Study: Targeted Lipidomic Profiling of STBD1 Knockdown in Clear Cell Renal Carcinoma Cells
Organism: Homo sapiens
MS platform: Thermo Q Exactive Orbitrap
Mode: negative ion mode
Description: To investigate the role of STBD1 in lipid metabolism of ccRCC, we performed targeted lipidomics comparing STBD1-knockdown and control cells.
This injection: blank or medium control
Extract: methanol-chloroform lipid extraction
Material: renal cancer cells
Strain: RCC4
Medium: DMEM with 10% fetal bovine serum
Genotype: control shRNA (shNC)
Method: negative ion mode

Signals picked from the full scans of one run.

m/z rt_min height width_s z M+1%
303.1452 7.08 1.4e4 50 - -
583.8839 7.08 1.3e4 13 - -
672.8591 7.08 1.2e4 29 - -
925.5065 7.10 6.3e4 6 - -
901.5074 7.10 4.1e4 15 1 69
325.8624 7.10 2.2e4 82 - -
502.8501 7.10 1.8e4 37 - -
355.1585 7.10 1.7e4 47 - -
271.1554 7.10 1.3e4 60 - -
772.5212 7.13 5.1e4 26 1 35
402.8852 7.13 1.2e4 41 - -
832.5144 7.16 5.1e4 11 - -
884.4910 7.16 3.6e4 16 1 36
243.1238 7.16 1.6e4 37 - -
267.8481 7.16 1.5e4 71 - -
636.8277 7.16 1.2e4 29 - -
816.5013 7.19 5.6e4 18 - -
918.5481 7.19 4.1e4 10 1 64
1135.7081 7.19 2.3e4 13 - -
952.4766 7.19 2.0e4 18 1 63
968.5092 7.19 1.8e4 8 - -
758.5396 7.19 1.7e4 15 - -
1003.4913 7.19 1.7e4 6 - -
1291.4607 7.19 1.4e4 6 - -
228.1604 7.19 1.4e4 39 - -
969.4951 7.19 1.4e4 15 - -
818.5077 7.19 1.4e4 10 - -
299.1865 7.19 1.4e4 45 - -
1019.5096 7.21 1.2e5 10 1 60
1087.4966 7.21 8.0e4 10 1 67
798.5328 7.21 5.4e4 18 1 46
1155.4844 7.21 5.0e4 6 1 57
1009.4793 7.21 3.7e4 8 - -
941.4930 7.21 3.6e4 10 1 69
1131.1283 7.21 3.5e4 10 - -
1223.4711 7.21 2.6e4 10 1 90
1077.4669 7.21 2.5e4 10 - -
501.8618 7.21 1.7e4 36 - -
839.5063 7.21 1.7e4 21 - -
1145.4544 7.21 1.7e4 8 - -
241.1082 7.21 1.5e4 104 - -
230.9556 7.21 1.2e4 39 - -
605.8889 7.21 1.2e4 26 - -
297.2073 7.21 1.2e4 44 - -
771.5188 7.24 9.8e4 24 - -
693.4708 7.24 3.2e4 7 - -
453.9263 7.24 1.9e4 13 - -
792.8606 7.24 1.6e4 110 - -
289.1295 7.24 1.4e4 24 - -
624.8674 7.24 1.3e4 16 - -
380.8731 7.24 1.1e4 18 - -
706.5034 7.27 1.4e5 8 1 39
759.5191 7.27 5.0e4 10 1 52
784.5198 7.27 4.1e4 8 1 62
977.5375 7.27 3.7e4 6 - -
542.4348 7.27 2.2e4 7 - -
666.8427 7.27 1.7e4 39 - -
312.8853 7.27 1.6e4 31 - -
789.5384 7.30 3.3e4 10 1 50
1133.6934 7.30 2.8e4 8 1 80
670.5278 7.30 1.8e4 8 - -
782.8308 7.30 1.4e4 21 - -
492.8975 7.30 1.3e4 15 - -
760.4917 7.32 2.8e4 8 - -
732.4826 7.32 2.7e4 16 - -
248.9867 7.32 2.6e4 36 - -
331.1764 7.32 1.3e4 37 - -
1119.7141 7.35 5.3e4 6 - -
719.4879 7.35 4.0e4 11 1 40
875.4189 7.35 3.6e4 6 1 67
874.5605 7.35 2.4e4 15 - -
301.1665 7.35 2.1e4 6 - -
200.8584 7.35 1.4e4 10 - -
1063.4965 7.35 1.2e4 6 - -
861.5421 7.38 3.2e4 11 - -
927.5248 7.38 3.1e4 11 - -
726.5309 7.38 1.6e4 8 - -
575.8642 7.38 1.2e4 18 - -
712.8389 7.43 1.4e4 16 - -
285.9089 7.43 1.2e4 55 - -
1465.9715 7.43 1.2e4 8 - -
598.8557 7.43 1.2e4 13 - -
398.8866 7.43 1.2e4 6 - -
810.5355 7.46 3.6e4 6 - -
769.5036 7.46 2.8e4 8 - -
660.4618 7.46 1.8e4 11 - -
856.5241 7.46 1.8e4 10 - -
782.6379 7.46 1.3e4 10 - -
809.5170 7.46 1.2e4 6 - -
732.5193 7.48 1.4e5 8 1 38
747.5657 7.48 4.7e4 8 - -
892.6002 7.48 4.1e4 6 - -
869.5272 7.48 3.1e4 11 1 47
937.5141 7.48 2.4e4 11 - -
315.8336 7.48 2.0e4 33 - -
1365.9758 7.48 1.7e4 34 - -
813.4905 7.48 1.5e4 11 - -
941.4917 7.48 1.5e4 10 - -
710.4769 7.48 1.5e4 6 - -
289.8856 7.48 1.4e4 37 - -
